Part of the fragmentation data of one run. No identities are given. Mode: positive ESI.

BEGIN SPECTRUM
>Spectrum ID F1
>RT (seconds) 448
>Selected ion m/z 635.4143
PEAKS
142.0773 24.21
150.0286 24.21
160.1197 26.32
164.9202 23.16
183.1410 24.21
201.0867 24.21
307.2378 24.73
309.1485 32.10
309.2044 100.00
321.1974 28.96
325.9950 26.32
346.8001 28.96
347.2005 34.20
349.1765 91.60
350.1803 52.10
479.1876 26.83
479.2835 23.68
633.4457 40.53
END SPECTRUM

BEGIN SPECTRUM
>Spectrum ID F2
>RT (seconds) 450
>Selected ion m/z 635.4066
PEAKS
164.9252 39.55
195.0978 35.82
268.1933 32.08
277.1620 32.84
279.1182 52.25
285.1211 38.79
306.1990 32.84
307.1505 35.82
309.1719 33.59
311.2628 100.00
313.1564 47.02
313.3591 38.79
349.1747 85.06
350.1858 35.82
361.2167 36.57
371.1302 32.08
407.3000 37.30
552.2716 54.49
END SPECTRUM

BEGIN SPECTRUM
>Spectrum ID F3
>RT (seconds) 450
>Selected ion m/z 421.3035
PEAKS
158.1062 32.57
191.1757 34.08
194.9116 42.43
209.1274 31.05
221.0710 37.89
249.1785 34.84
255.1677 37.11
295.2138 39.40
307.2239 34.84
309.1994 34.08
341.1745 31.81
361.2089 34.08
361.2197 31.05
365.2072 35.60
369.2271 31.05
401.2534 33.33
403.2826 100.00
419.2849 76.51
END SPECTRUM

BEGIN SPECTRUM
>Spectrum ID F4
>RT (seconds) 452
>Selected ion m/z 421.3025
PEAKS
56.0672 37.77
109.0648 41.48
170.0198 33.33
189.1365 33.33
198.1286 32.59
215.1745 31.10
235.0854 34.81
237.1344 31.86
250.1440 33.33
255.1042 31.86
309.2123 33.33
321.1511 31.86
349.3735 36.30
384.3438 34.08
388.1536 31.86
403.2803 100.00
404.2871 81.49
419.2749 57.03
END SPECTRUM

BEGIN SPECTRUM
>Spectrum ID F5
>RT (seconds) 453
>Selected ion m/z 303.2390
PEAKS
91.0555 37.43
105.0706 100.00
107.0882 42.19
108.0869 29.93
109.1002 65.97
119.0883 34.69
133.1028 95.21
145.1025 30.62
147.1204 53.08
161.1370 35.38
169.0119 35.38
169.0986 32.64
171.1142 34.01
190.9364 30.62
201.1602 31.30
204.1920 40.14
222.1110 42.85
222.8591 31.30
END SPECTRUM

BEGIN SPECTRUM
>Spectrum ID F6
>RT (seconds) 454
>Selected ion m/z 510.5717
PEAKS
104.1064 55.68
107.0827 50.00
111.0505 53.40
123.0402 57.97
135.0864 73.84
158.1063 57.97
161.1363 62.48
195.0951 70.47
264.1120 62.48
286.1506 48.86
345.2120 53.40
395.1626 54.54
409.2990 50.00
431.9642 54.54
467.1696 50.00
507.2980 63.62
507.3283 59.11
508.3610 100.00
END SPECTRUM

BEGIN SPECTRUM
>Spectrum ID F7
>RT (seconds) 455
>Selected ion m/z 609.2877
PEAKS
137.0996 63.43
187.1494 64.63
264.1350 64.63
296.6867 63.43
308.2090 50.00
311.1686 56.13
319.2107 52.45
331.1221 51.23
346.7192 76.84
371.1080 62.23
376.2983 50.00
464.3481 48.80
491.1566 48.80
511.4763 73.19
529.2917 52.45
567.0786 51.23
587.2271 51.23
591.2643 100.00
END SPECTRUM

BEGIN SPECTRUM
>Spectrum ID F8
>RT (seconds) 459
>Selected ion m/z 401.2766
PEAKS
98.1020 23.03
122.0996 28.78
137.0601 27.76
189.1534 24.61
197.1274 35.08
242.2965 24.08
271.1748 30.37
273.1844 23.56
302.1835 25.66
303.1773 27.22
332.2278 23.03
335.1911 23.03
343.1985 23.56
344.2150 23.56
372.2209 23.03
399.2784 26.17
399.3092 100.00
401.2724 24.61
END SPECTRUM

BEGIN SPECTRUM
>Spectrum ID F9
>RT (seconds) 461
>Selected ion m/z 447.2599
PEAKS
111.0066 26.73
123.1132 22.09
134.9778 22.09
145.1016 27.91
174.7998 23.25
178.1763 22.09
191.0632 25.00
217.1178 22.09
219.1372 26.73
247.1440 29.66
253.0836 29.08
258.2294 22.09
281.2798 26.73
287.1821 25.59
293.1728 24.41
405.1581 25.59
405.2587 23.84
445.3265 100.00
END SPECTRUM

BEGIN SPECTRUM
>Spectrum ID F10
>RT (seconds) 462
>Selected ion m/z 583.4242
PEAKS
65.9947 53.39
133.0999 59.05
137.0991 100.00
159.1292 50.00
175.1447 47.73
201.1646 46.57
210.1392 55.66
221.1577 48.84
223.1536 53.39
227.1794 53.39
263.2526 60.21
278.1542 54.55
317.3642 48.84
323.0376 48.84
426.2874 48.84
445.5343 51.12
456.7495 60.21
581.3411 96.53
END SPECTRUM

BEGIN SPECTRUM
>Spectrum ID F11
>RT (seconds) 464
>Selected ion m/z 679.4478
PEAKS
135.0009 78.40
152.1154 92.17
231.0474 74.51
238.1809 94.11
243.9440 100.00
251.1146 82.34
309.1738 86.29
341.2115 86.29
342.1902 80.40
343.1960 82.34
343.2329 80.40
366.1971 78.40
422.3348 100.00
521.2674 76.46
545.1414 84.29
591.3719 76.46
677.1933 84.29
677.4782 98.06
END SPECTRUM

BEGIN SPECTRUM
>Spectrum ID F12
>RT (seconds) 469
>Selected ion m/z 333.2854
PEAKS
121.1050 14.51
123.0820 16.86
128.1026 16.86
135.1001 16.47
136.0433 20.40
171.1167 20.40
191.0710 17.26
195.0897 15.69
197.1296 18.04
200.0381 18.43
224.0132 16.08
224.1264 100.00
267.1780 15.69
285.1311 16.08
291.1718 20.00
303.1868 19.60
309.0299 15.30
331.2239 20.00
END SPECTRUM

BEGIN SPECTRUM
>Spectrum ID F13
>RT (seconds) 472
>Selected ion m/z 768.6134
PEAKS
137.1087 17.93
184.0720 100.00
185.0855 14.48
186.0697 14.14
294.9540 15.52
336.2625 17.59
343.8118 15.52
365.4431 16.21
376.3247 14.83
382.1657 13.79
388.3027 13.10
393.2404 14.14
401.1577 16.21
403.1974 16.21
421.2391 14.83
434.2962 13.10
496.8579 14.83
562.4953 14.48
END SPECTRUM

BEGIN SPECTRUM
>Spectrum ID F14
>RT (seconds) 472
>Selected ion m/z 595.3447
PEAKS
123.0402 57.63
161.0908 50.57
233.1273 63.52
239.0724 58.80
268.1478 50.57
283.1552 54.12
289.1853 83.53
311.2032 55.29
326.2323 55.29
365.2795 54.12
422.2037 57.63
473.2158 57.63
534.2293 52.95
551.2579 54.12
552.3210 55.29
557.3984 51.77
579.3238 81.19
593.2776 100.00
END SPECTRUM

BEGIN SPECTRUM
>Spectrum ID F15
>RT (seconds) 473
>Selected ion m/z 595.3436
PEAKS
158.1085 45.20
171.1165 47.13
199.1550 43.27
236.1604 48.10
245.1916 45.20
287.1981 47.13
310.2239 44.23
311.1992 44.23
321.1399 52.90
331.2043 50.97
339.2833 46.16
365.1344 50.00
476.6546 43.27
515.2220 45.20
571.2504 47.13
593.2762 100.00
593.3390 97.10
593.3840 63.47
END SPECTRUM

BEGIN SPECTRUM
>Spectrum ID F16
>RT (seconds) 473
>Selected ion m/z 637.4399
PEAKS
123.0378 82.89
129.0685 64.29
149.1350 100.00
165.0912 67.16
177.0908 87.19
181.0164 62.91
189.0349 67.16
309.1556 97.18
349.2762 77.15
357.2403 65.73
399.6755 71.46
401.3126 72.90
433.2136 61.47
446.2726 68.59
553.3496 67.16
577.2791 68.59
578.3986 68.59
635.3017 68.59
END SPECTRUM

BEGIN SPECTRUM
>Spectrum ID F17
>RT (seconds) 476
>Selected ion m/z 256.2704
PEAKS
55.0156 76.90
55.9347 82.65
111.0861 100.00
119.0831 80.75
120.9824 82.65
122.1213 92.26
123.1174 98.01
127.9968 76.90
144.1368 76.90
147.0957 82.65
159.1164 84.60
160.9948 84.60
170.9527 96.11
171.1011 84.60
172.1754 100.00
198.0081 90.35
198.9153 94.20
214.1131 82.65
END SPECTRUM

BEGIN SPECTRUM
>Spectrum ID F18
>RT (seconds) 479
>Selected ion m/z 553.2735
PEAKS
91.8854 64.14
113.0605 73.10
127.0777 58.19
145.0272 67.14
149.1305 70.14
158.9659 61.18
173.0934 74.60
293.1113 80.55
294.1276 64.14
337.2050 71.64
350.2224 61.18
375.3333 64.14
407.1839 61.18
419.1709 64.14
421.3374 71.64
476.3863 61.18
522.2449 61.18
551.2548 100.00
END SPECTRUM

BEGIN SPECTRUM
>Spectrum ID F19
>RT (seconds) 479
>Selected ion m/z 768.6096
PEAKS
181.0837 15.77
184.0728 100.00
207.1778 12.30
230.1468 12.30
270.2575 16.72
285.9891 20.51
331.2159 12.94
350.2038 12.94
351.3221 12.62
374.3026 21.45
382.2827 13.24
390.1485 15.14
415.2762 13.56
415.7874 18.30
562.5303 19.24
569.2603 16.09
656.4711 12.94
704.4202 12.94
END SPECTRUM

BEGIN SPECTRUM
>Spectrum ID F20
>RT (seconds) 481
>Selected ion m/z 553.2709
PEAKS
119.9513 89.66
135.1186 77.59
145.0582 96.55
149.0428 84.48
159.1086 89.66
163.1485 77.59
167.1075 74.14
220.9347 74.14
305.1446 98.28
344.2029 87.93
349.2468 74.14
362.2008 79.31
364.1960 89.66
373.2058 100.00
525.2641 77.59
533.2679 89.66
550.2423 98.28
551.3741 100.00
END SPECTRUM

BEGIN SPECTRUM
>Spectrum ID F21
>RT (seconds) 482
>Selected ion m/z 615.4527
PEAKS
107.0844 34.57
119.0916 38.96
121.1002 100.00
145.0996 60.30
161.0955 33.81
195.1141 56.64
219.1364 38.23
221.1385 34.57
235.1612 47.07
286.3029 34.57
307.0976 38.23
335.2351 35.30
375.2126 41.92
493.3669 38.23
562.2852 35.30
612.4203 51.46
612.9061 95.61
613.3901 75.73
END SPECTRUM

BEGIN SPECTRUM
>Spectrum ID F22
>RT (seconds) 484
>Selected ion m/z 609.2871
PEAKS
117.0894 22.94
209.1511 22.46
236.0851 26.84
267.1131 25.87
333.2410 22.46
405.2754 22.94
457.3586 22.46
517.2231 26.35
531.2431 49.76
550.2548 38.07
555.4375 22.46
559.2344 42.93
561.2551 23.91
566.4017 23.42
577.2532 32.21
591.2614 100.00
592.2595 25.87
607.4408 29.28
END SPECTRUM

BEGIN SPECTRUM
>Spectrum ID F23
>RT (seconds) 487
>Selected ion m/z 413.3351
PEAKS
95.0820 74.28
107.0459 50.00
125.0022 50.00
137.0952 64.29
155.1154 57.13
179.1050 52.86
188.0793 54.30
209.0073 62.83
231.0390 74.28
232.1757 57.13
240.0744 70.02
257.1276 51.43
261.0842 51.43
327.2101 100.00
327.2623 57.13
350.2308 55.70
371.2444 57.13
375.3420 55.70
END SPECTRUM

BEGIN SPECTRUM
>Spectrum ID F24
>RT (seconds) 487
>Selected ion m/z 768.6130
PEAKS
184.0741 100.00
185.0346 11.53
197.1248 14.48
266.9864 10.46
318.8842 13.67
349.1478 10.19
387.2810 12.87
393.2575 10.99
409.1956 10.46
417.3210 11.80
433.2861 10.19
472.2566 10.99
473.2476 10.46
487.3800 11.80
504.4301 11.80
530.3141 12.60
741.3047 12.34
765.5989 13.13
END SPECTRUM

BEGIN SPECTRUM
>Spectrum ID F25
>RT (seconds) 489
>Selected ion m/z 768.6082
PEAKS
124.0448 14.04
184.0745 100.00
185.0751 23.39
215.1634 12.28
233.1492 14.33
279.1246 13.75
345.2831 12.87
358.8913 11.99
359.2383 17.25
360.9001 14.04
369.2979 11.99
394.2089 11.99
403.2936 13.45
415.2121 20.76
421.2728 12.57
429.3548 14.62
468.2036 13.16
749.2697 12.87
END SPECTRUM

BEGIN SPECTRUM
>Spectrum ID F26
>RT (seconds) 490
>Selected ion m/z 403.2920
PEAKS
72.1058 35.30
84.8995 33.08
97.0264 35.30
104.1048 37.50
128.0441 34.57
135.0423 55.13
137.0131 30.88
151.0762 33.08
191.1481 32.35
197.0766 39.70
220.1781 31.62
269.0283 32.35
304.2032 30.15
317.2006 33.08
337.2019 100.00
337.2302 31.62
338.2155 36.04
401.2293 38.23
END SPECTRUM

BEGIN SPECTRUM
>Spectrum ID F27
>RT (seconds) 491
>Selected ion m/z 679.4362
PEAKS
164.0779 75.90
193.1596 70.34
242.9348 88.88
287.2257 74.05
301.1667 72.20
339.2108 79.61
344.0409 100.00
347.3306 74.05
361.2209 75.90
363.2770 74.05
369.2023 72.20
373.1886 74.05
377.3045 83.32
387.2291 79.61
436.2896 74.05
443.2012 72.20
547.3323 88.88
549.2385 81.46
END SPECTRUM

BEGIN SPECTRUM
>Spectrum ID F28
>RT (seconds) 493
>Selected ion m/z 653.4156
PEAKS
225.0905 75.92
233.0701 88.88
255.1238 83.37
297.1635 77.81
307.1566 90.77
335.2173 81.48
335.2602 83.37
346.1748 98.16
353.1305 79.64
376.2957 79.64
388.2761 96.33
389.2454 94.44
403.2882 92.60
453.7898 92.60
549.2440 75.92
550.8403 100.00
649.9457 75.92
651.3672 77.81
END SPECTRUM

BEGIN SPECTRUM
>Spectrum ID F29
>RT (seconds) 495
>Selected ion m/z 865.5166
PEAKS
181.0570 24.58
193.0905 31.84
207.9923 28.49
208.0124 29.05
249.1159 22.35
316.1490 30.18
319.1714 22.35
365.2760 21.79
444.9755 25.71
446.3242 26.81
485.9124 22.35
497.3109 21.79
516.3217 24.58
553.2548 100.00
554.2455 43.02
555.2670 22.35
827.5391 27.93
863.5935 21.79
END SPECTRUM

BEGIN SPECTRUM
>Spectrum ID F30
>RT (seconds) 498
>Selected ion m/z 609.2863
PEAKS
155.1078 14.67
207.1438 15.60
222.1143 13.76
255.1556 13.45
276.0935 13.45
279.1112 15.30
287.1958 14.67
293.1288 15.60
295.1461 13.45
297.1155 14.67
318.2053 14.67
350.2267 14.67
376.2405 19.26
515.2465 14.67
515.3456 20.80
532.2266 14.99
591.2599 21.41
607.4081 100.00
END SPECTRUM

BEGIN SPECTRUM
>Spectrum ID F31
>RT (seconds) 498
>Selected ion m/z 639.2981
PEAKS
108.0820 25.61
226.1428 26.61
251.1276 25.12
253.1471 38.92
316.6734 26.61
393.0974 25.61
443.3317 25.61
521.3090 31.03
552.2704 91.11
553.2745 54.69
565.2377 31.52
579.2561 52.69
580.2630 25.61
581.2512 28.56
582.2682 26.10
611.2999 27.10
637.3448 27.10
637.4253 100.00
END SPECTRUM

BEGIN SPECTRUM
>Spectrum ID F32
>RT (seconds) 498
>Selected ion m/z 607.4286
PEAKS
193.0824 53.66
218.2103 53.66
258.1560 85.38
272.1228 62.21
293.1331 65.86
335.2226 100.00
356.2942 67.07
433.3063 57.31
492.9669 64.65
515.3502 71.96
515.3847 63.41
539.3674 67.07
550.2612 69.55
574.4680 67.07
604.3788 71.96
604.5083 57.31
605.4026 78.07
605.4423 64.65
END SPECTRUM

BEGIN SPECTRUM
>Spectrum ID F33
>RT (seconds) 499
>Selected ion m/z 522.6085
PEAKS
97.0697 60.87
123.1111 44.59
165.1251 47.81
181.0385 52.19
221.1247 45.66
230.1924 55.45
246.1502 100.00
250.1744 46.74
268.2950 47.81
281.1832 44.59
288.0599 45.66
305.1419 45.66
320.1788 46.74
326.1036 45.66
335.2711 46.74
372.2477 59.79
453.1625 60.87
519.2779 58.72
END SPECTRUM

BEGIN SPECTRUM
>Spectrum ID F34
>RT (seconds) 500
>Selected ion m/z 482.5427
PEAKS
111.0966 55.95
122.1037 52.39
123.1094 53.56
133.1158 53.56
148.0460 63.11
151.1497 54.77
159.1190 59.52
219.1664 53.56
235.1343 53.56
236.1311 55.95
249.1880 54.77
254.1547 66.65
254.2843 79.76
258.2813 77.40
313.2079 100.00
336.1859 57.16
349.2025 58.34
369.2005 78.55
END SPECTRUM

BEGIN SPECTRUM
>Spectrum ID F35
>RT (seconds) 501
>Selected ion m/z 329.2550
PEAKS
91.0536 60.01
97.0637 56.01
133.0997 50.68
142.0204 64.01
146.0933 100.00
147.0402 58.64
165.1222 61.33
167.0382 70.65
190.1699 62.65
190.8896 69.34
193.0295 54.69
211.2165 60.01
217.0853 56.01
256.1257 54.69
279.2104 93.31
283.1485 58.64
305.2352 82.67
314.1984 70.65
END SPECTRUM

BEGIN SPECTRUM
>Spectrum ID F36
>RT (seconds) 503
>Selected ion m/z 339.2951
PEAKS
107.0847 28.86
121.1117 28.20
171.1065 30.76
176.0994 25.00
179.1445 41.67
195.1897 32.69
241.1728 27.56
243.1271 25.63
285.0609 31.42
295.1989 57.03
296.2100 27.56
299.2321 26.93
309.1213 26.93
313.2090 100.00
314.2068 37.18
317.1229 32.06
318.2013 29.49
331.2173 42.94
END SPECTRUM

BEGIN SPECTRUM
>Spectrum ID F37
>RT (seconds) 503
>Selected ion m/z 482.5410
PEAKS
111.1176 38.79
119.0789 40.50
123.0447 44.82
150.1018 47.40
160.0493 39.66
170.1030 38.79
184.1013 44.82
195.1341 38.79
213.1068 40.50
233.2247 38.79
254.2835 100.00
295.1982 39.66
333.2693 39.66
355.1945 49.13
359.3244 37.92
371.1651 37.92
394.4137 40.50
462.3597 37.92
END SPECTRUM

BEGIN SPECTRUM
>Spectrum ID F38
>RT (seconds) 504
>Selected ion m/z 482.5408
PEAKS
97.1029 52.47
115.0009 47.53
125.0953 47.53
125.1332 44.56
174.9023 51.49
175.0471 43.55
179.1205 65.34
237.1107 44.56
237.1622 46.52
254.2781 68.31
255.2887 98.98
282.3112 45.54
287.9986 54.46
314.2902 58.41
372.1512 46.52
389.2487 51.49
464.5216 100.00
480.5055 71.28
END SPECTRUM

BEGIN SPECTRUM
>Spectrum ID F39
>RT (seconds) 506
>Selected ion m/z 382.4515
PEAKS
91.0536 39.06
99.0523 39.06
109.0649 40.00
109.1011 46.67
115.0735 49.54
121.1051 41.91
130.1582 45.72
163.1410 49.54
167.1103 44.76
193.0047 39.06
203.1752 46.67
236.0876 40.00
253.1404 40.00
255.1012 51.41
270.3131 40.95
279.2138 38.10
295.1920 100.00
331.2147 81.91
END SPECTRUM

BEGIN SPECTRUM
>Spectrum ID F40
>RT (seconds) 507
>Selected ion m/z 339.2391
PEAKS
109.1053 38.84
121.0962 45.46
124.1043 35.55
133.0986 35.55
137.1366 38.01
155.0628 37.18
188.1223 43.80
200.2437 40.50
211.1007 38.84
221.1833 39.67
268.1769 41.33
269.0218 37.18
291.1583 35.55
295.1896 42.97
313.2023 100.00
316.2300 42.14
331.2188 86.77
337.1634 35.55
END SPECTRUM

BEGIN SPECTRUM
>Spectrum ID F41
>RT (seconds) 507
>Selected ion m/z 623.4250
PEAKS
125.0974 41.02
139.0357 45.33
139.1108 44.45
157.0970 44.45
165.0901 41.89
178.0989 47.88
249.1533 40.18
251.1223 43.61
321.2009 42.73
341.3104 44.45
510.5721 41.02
532.3495 64.10
546.2505 53.87
564.2750 82.91
565.3547 100.00
606.2780 58.14
621.4012 61.54
621.4894 58.14
END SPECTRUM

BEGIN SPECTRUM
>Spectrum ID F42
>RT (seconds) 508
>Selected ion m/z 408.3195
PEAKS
94.0312 18.33
108.0380 22.00
108.0941 16.66
121.1006 21.00
123.0617 16.33
135.0030 16.33
148.1078 18.01
150.0890 35.67
151.0762 17.00
161.0503 17.33
164.1026 18.33
178.1212 57.32
221.1774 18.01
250.1766 100.00
279.2103 16.33
321.2115 18.01
333.2524 29.32
339.2216 20.34
END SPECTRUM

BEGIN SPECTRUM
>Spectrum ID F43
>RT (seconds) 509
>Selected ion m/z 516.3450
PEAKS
107.0558 28.12
122.0750 28.12
131.1117 27.03
202.1223 29.20
220.1292 51.88
230.1176 30.82
235.1006 29.20
239.2373 29.20
248.1273 93.00
249.1453 29.73
257.2477 76.23
258.2577 32.97
266.1334 80.53
344.1840 35.68
389.2970 31.91
404.2017 60.00
456.3113 100.00
457.3153 41.62
END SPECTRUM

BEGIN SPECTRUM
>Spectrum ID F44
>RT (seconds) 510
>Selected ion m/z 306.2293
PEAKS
145.1014 25.29
149.1278 29.32
157.0844 28.15
163.0851 27.00
171.0920 45.97
178.1020 81.59
187.1068 100.00
188.1087 33.91
193.0855 60.35
207.0918 26.44
209.1908 28.15
223.1682 32.76
249.1817 29.88
279.2470 26.44
287.7284 32.76
288.1641 29.88
300.2623 27.00
303.8459 26.44
END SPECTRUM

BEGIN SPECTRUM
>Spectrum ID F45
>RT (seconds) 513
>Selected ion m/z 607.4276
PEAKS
155.1075 64.73
164.9176 64.73
178.1017 83.83
251.1019 76.49
258.1619 66.20
279.2444 72.08
301.2114 73.55
305.0717 69.14
318.6948 64.73
327.2258 100.00
425.7938 75.02
436.2976 72.08
495.2399 66.20
548.2404 72.08
600.3352 67.67
604.4271 72.08
604.4874 72.08
605.3559 91.18
END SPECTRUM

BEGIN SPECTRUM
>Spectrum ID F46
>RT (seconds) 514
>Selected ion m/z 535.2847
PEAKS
109.1022 64.04
153.0914 55.06
165.1707 62.95
199.0542 55.06
224.8810 58.43
227.1521 55.06
241.7974 59.55
268.2259 67.43
273.0522 59.55
290.1947 60.70
293.1758 52.82
339.2435 76.41
375.1826 55.06
447.3124 61.80
507.2729 70.77
532.3606 61.80
533.3182 100.00
533.3960 61.80
END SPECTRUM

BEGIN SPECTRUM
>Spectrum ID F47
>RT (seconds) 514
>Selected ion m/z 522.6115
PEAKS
97.0734 91.36
107.0917 82.72
135.0817 89.66
135.1164 84.49
142.9398 77.55
177.1546 75.85
200.1227 82.72
218.9483 75.85
223.0492 86.19
223.1622 86.19
230.0741 81.02
250.1880 75.85
269.0708 81.02
297.1628 81.02
322.2006 89.66
327.2254 77.55
331.2519 100.00
347.2599 77.55
END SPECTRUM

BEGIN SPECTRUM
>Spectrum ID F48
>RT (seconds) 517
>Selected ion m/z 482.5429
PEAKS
137.1323 38.04
172.1209 33.14
225.8974 32.54
226.2488 32.54
240.2652 48.47
242.2871 31.29
250.0311 34.99
254.2804 76.73
255.2871 32.54
258.2758 34.36
259.2764 39.89
282.3130 42.97
323.2494 38.67
464.5153 100.00
465.5110 43.57
479.4500 36.82
480.2564 36.21
480.5332 38.67
END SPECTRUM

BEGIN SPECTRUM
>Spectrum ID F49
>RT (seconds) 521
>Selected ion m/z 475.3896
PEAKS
123.0412 36.96
134.9801 31.15
168.0740 31.88
190.1096 31.15
250.1568 31.15
253.0138 39.14
263.0522 30.44
307.2067 34.79
347.1453 32.62
359.2453 36.96
365.1809 49.27
387.3114 34.79
415.3696 34.06
443.2264 33.33
473.3156 60.89
473.3624 44.21
473.3988 39.14
475.3842 100.00
END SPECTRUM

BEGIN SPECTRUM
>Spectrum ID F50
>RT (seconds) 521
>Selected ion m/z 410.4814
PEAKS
111.0820 72.14
123.0822 81.99
127.0709 65.57
155.0555 70.50
185.1154 100.00
186.2105 70.50
213.1649 67.21
214.2477 93.43
267.2524 75.42
311.2070 68.86
319.1393 78.70
331.2740 72.14
345.2361 75.42
347.2676 72.14
349.2585 72.14
366.4485 85.27
375.2378 70.50
408.4484 70.50
END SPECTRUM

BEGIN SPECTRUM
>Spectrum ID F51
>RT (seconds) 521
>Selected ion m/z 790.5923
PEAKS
165.0482 16.99
184.0729 100.00
193.1181 23.32
193.2039 16.21
292.8593 17.40
403.1617 18.58
416.8027 16.99
425.2194 18.18
427.3069 16.60
429.3376 20.56
482.5263 26.10
492.2551 18.97
590.7817 18.97
607.5031 22.92
731.4796 27.66
733.5164 30.83
755.4921 16.99
790.5871 40.72
END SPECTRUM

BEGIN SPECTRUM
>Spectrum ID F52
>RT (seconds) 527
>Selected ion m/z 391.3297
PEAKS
56.9426 34.40
91.9943 46.41
109.1024 33.59
123.0360 36.01
123.0785 72.80
135.1120 52.78
137.1020 52.00
179.1409 68.80
252.0968 37.60
273.1382 34.40
277.1494 62.40
316.8788 40.80
317.2402 35.21
319.1965 37.60
322.2512 37.60
329.1837 41.60
335.2540 34.40
389.2486 100.00
END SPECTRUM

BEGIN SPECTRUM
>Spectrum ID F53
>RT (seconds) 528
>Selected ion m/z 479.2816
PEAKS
149.1355 18.63
163.1387 18.21
172.1131 18.63
219.1402 21.46
226.2505 26.71
229.0462 22.27
230.2452 17.41
254.2836 81.79
258.2749 71.68
263.2494 18.21
282.3105 18.63
286.3083 27.12
302.2318 17.81
379.4166 22.27
464.5145 100.00
476.3347 24.69
477.2959 23.89
477.3995 35.23
END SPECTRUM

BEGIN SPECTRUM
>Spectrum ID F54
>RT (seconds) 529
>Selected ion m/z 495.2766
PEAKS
101.8611 52.71
121.1009 47.32
128.1120 49.49
135.1144 100.00
139.1088 48.41
149.1477 50.54
155.0731 68.83
156.1432 48.41
158.9612 92.48
220.9294 84.96
223.1292 47.32
248.1778 53.79
279.1544 47.32
287.2092 57.01
425.3020 67.75
435.3154 54.84
440.2163 50.54
493.2689 96.82
END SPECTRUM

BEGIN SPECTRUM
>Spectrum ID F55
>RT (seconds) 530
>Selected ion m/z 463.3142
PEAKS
96.0859 42.15
107.0859 41.17
164.0858 54.91
195.1010 45.09
205.1206 50.98
247.1661 43.13
249.1508 42.15
249.1822 41.17
280.3029 41.17
384.1768 50.98
389.3052 42.15
403.3082 61.78
403.3501 41.17
423.1703 42.15
449.4476 100.00
461.2728 78.41
461.3215 50.98
461.3600 44.11
END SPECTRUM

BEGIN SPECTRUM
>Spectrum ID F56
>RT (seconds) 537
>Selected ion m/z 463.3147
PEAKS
74.0061 27.75
123.1243 31.20
150.0922 26.58
186.1161 28.32
226.9485 28.32
263.1879 25.43
287.1281 26.00
307.1825 34.09
318.0844 26.58
341.9512 26.58
351.1801 100.00
365.3029 30.06
403.1061 24.84
417.2704 26.58
460.4748 25.43
461.2054 30.06
461.2683 35.83
461.3152 31.20
END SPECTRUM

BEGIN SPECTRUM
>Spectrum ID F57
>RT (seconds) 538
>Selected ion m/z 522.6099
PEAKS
116.1115 71.04
123.1144 64.48
133.1023 67.10
135.0034 59.18
139.0737 57.90
181.1323 57.90
189.1096 57.90
248.1309 57.90
254.2865 100.00
268.3081 97.38
315.0605 72.35
349.3148 61.86
361.3085 59.18
403.3262 67.10
447.3936 59.18
464.5186 93.39
469.7897 71.04
479.2586 64.48
END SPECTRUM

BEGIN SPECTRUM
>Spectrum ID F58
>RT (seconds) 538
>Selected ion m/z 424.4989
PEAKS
111.0067 94.83
123.1144 86.19
135.1214 75.85
137.0974 77.62
145.0993 77.62
149.1356 67.21
157.0363 77.62
191.1734 68.98
193.0880 77.62
200.1485 70.68
209.1567 84.49
238.8945 100.00
241.9961 84.49
246.1940 79.32
250.1572 98.30
339.2334 75.85
366.2320 75.85
391.2094 75.85
END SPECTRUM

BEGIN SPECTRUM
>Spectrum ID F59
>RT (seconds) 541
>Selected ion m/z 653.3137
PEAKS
109.1045 13.93
219.1373 12.82
265.1193 12.82
279.0766 13.65
315.0674 12.82
325.2703 12.82
331.1910 14.76
379.9131 13.65
383.1983 15.04
409.2715 14.21
428.8780 14.49
561.2567 13.37
566.2876 100.00
567.2939 58.79
568.2925 23.12
579.2497 18.38
593.2776 27.03
621.2628 33.98
END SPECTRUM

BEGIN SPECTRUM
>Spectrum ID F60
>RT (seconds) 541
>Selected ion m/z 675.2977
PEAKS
118.0951 38.79
135.0496 47.41
244.1682 37.06
267.2202 38.79
321.1716 46.56
326.8552 43.97
335.1764 41.38
337.1287 43.12
337.1598 37.94
361.2592 44.82
376.2096 37.94
545.4210 43.12
587.2596 100.00
588.2642 56.05
593.7953 37.94
643.2432 61.23
673.3450 43.97
673.5082 44.82
END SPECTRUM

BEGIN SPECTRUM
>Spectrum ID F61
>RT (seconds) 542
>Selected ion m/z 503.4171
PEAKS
154.0709 22.40
159.0916 22.91
165.9752 24.48
195.1053 28.12
207.0606 25.51
218.1984 21.35
237.1104 21.35
251.1023 25.00
261.1353 21.35
265.8716 21.88
299.0706 25.00
415.3882 62.50
416.3928 53.12
441.2069 21.88
465.3180 21.88
485.4008 69.29
487.4189 26.56
501.3799 100.00
END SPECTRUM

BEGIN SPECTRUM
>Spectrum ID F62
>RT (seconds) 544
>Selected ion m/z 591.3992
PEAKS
114.0872 68.14
157.1171 65.21
218.1309 63.77
263.8570 88.42
267.1682 66.70
277.2920 69.58
286.3061 69.58
412.2729 66.70
419.2001 69.58
432.3995 71.02
479.3021 79.72
482.5260 94.23
583.4042 72.47
588.4241 72.47
589.2470 66.70
589.3564 73.91
589.4476 71.02
589.4871 100.00
END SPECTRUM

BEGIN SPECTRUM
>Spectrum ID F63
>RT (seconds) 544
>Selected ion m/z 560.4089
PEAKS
139.0385 39.69
151.0824 41.99
226.9487 53.41
236.1287 100.00
249.0409 44.25
257.0987 58.78
270.2823 54.18
290.1920 43.52
388.2473 50.38
391.3373 44.25
429.3795 58.01
446.2602 51.88
448.2701 48.08
548.6472 45.78
557.4327 73.24
558.3713 93.87
558.4099 47.32
558.5541 39.69
END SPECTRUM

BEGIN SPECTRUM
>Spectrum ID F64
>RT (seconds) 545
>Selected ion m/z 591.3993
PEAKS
62.9078 46.84
149.1401 39.63
167.1411 45.03
177.1335 38.74
235.0946 39.63
240.2648 43.22
266.1795 44.14
267.1123 38.74
298.3103 100.00
303.2302 43.22
309.2751 39.63
316.2690 38.74
351.1801 40.52
375.3211 49.54
475.3743 40.52
588.4662 63.93
589.4606 38.74
589.5240 58.56
END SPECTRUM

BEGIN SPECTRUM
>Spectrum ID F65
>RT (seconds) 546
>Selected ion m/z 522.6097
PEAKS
135.1188 55.05
150.1335 49.42
165.0788 49.42
165.1248 49.42
198.1568 62.91
254.2849 76.41
259.2473 52.82
270.3219 51.65
293.1079 51.65
335.1869 68.54
407.2281 55.05
455.1512 52.82
464.5211 79.76
464.6865 55.05
465.5389 64.03
505.2561 60.68
519.3349 100.00
520.4680 58.40
END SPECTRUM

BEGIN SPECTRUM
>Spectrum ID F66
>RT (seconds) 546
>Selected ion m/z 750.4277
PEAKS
157.1069 20.42
184.0752 24.26
185.1181 21.28
290.1475 25.54
295.1525 22.13
336.2663 21.28
477.3217 23.83
483.5504 22.13
484.2545 22.56
510.5559 33.20
709.3791 100.00
710.3777 60.84
711.3778 34.47
711.4062 40.84
712.3959 39.99
747.5132 22.13
747.5228 34.47
748.4459 22.97
END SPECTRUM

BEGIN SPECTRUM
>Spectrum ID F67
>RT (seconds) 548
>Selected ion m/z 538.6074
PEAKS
139.1137 11.64
146.1009 13.76
151.1563 14.55
204.1670 14.28
236.1268 23.28
237.1322 17.72
271.3291 11.64
282.3208 12.96
291.2341 12.17
323.3029 13.49
422.2132 14.28
445.7872 12.96
495.3014 37.04
496.3089 25.12
496.3627 14.28
530.4196 14.28
536.3680 19.31
536.6082 100.00
END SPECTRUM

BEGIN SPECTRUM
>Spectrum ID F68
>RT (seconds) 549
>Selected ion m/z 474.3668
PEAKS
97.0659 11.13
116.0556 17.74
153.0542 100.00
171.0639 43.21
249.0697 15.47
305.1281 25.29
305.1695 34.35
361.1917 51.51
362.1901 20.75
362.2321 15.84
363.2444 13.77
365.1907 68.70
417.2938 22.27
418.2961 10.19
419.3306 10.57
457.2372 11.70
472.1006 12.07
472.3601 12.45
END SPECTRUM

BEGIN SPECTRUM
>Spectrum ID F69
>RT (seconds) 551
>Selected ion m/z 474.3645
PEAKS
107.0470 11.94
125.0607 24.06
135.0420 15.05
153.0535 58.74
154.0587 10.97
171.0650 39.77
172.1164 11.94
249.0677 16.86
305.1279 61.52
305.1710 19.15
306.1820 9.99
361.1917 100.00
362.2031 36.50
365.1892 43.04
417.2993 12.11
417.3906 10.31
418.2550 15.22
472.4805 12.77
END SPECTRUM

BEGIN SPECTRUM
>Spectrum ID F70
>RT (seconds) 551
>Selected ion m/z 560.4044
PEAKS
147.1191 21.99
197.0786 80.30
226.9591 31.40
236.1233 30.96
254.1395 37.23
272.1685 23.33
313.1718 24.66
321.1372 24.21
389.2488 22.88
448.2604 40.82
495.2964 42.17
500.3674 100.00
501.3780 28.71
550.2700 27.36
557.4377 58.76
557.4894 30.96
558.3803 28.71
558.3915 33.63
END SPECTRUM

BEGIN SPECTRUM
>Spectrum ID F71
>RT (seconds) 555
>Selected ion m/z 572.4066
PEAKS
149.1136 24.28
172.1261 26.22
185.1170 23.30
186.1161 42.73
187.1411 23.80
248.1273 100.00
249.1330 60.71
266.1386 61.67
334.2913 23.30
400.2449 45.64
401.2340 24.28
415.9866 27.68
460.2662 79.62
461.2647 38.85
485.4305 24.76
512.3677 74.30
516.4260 27.68
570.4771 25.74
END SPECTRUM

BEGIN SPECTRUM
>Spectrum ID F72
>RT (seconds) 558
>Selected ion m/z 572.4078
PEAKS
202.1262 26.63
235.1267 21.61
248.1272 100.00
249.1364 27.23
266.1352 66.29
267.1375 30.48
304.2385 17.46
317.1735 19.23
348.1473 22.49
400.2430 58.59
460.2682 64.49
485.4367 29.59
511.4342 18.64
512.3701 52.37
513.3722 18.94
569.3825 23.98
569.4230 20.12
570.4362 19.23
END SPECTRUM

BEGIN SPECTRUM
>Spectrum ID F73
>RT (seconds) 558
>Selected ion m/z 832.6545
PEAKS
177.0728 15.53
208.1302 13.95
226.9528 20.79
360.3195 16.32
438.5029 71.58
439.5035 43.16
440.4971 14.48
440.5407 15.26
445.3640 17.63
461.3440 15.00
477.4081 17.90
482.5312 16.58
495.2997 100.00
496.3036 58.94
497.3048 17.37
511.5598 19.74
829.5466 13.95
830.4852 17.90
END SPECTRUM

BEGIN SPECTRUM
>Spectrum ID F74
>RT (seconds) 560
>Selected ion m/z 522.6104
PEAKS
111.0048 34.65
119.0812 34.65
179.1420 33.34
225.1620 32.04
270.3166 62.75
286.3092 39.22
301.1704 31.37
307.1441 34.01
333.2805 50.35
351.1508 33.34
357.3181 100.00
420.2069 30.74
444.2245 32.04
451.3872 79.78
464.5274 61.47
481.2970 38.56
520.3857 40.53
520.3978 32.68
END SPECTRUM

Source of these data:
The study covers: Acropora, Porites
MS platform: maXis
Setting: Vostok island
Material: coral or algae tissue disc
Transect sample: D
Extract: 70% methanol
Method: maXis qTOF positive mode
Dataset: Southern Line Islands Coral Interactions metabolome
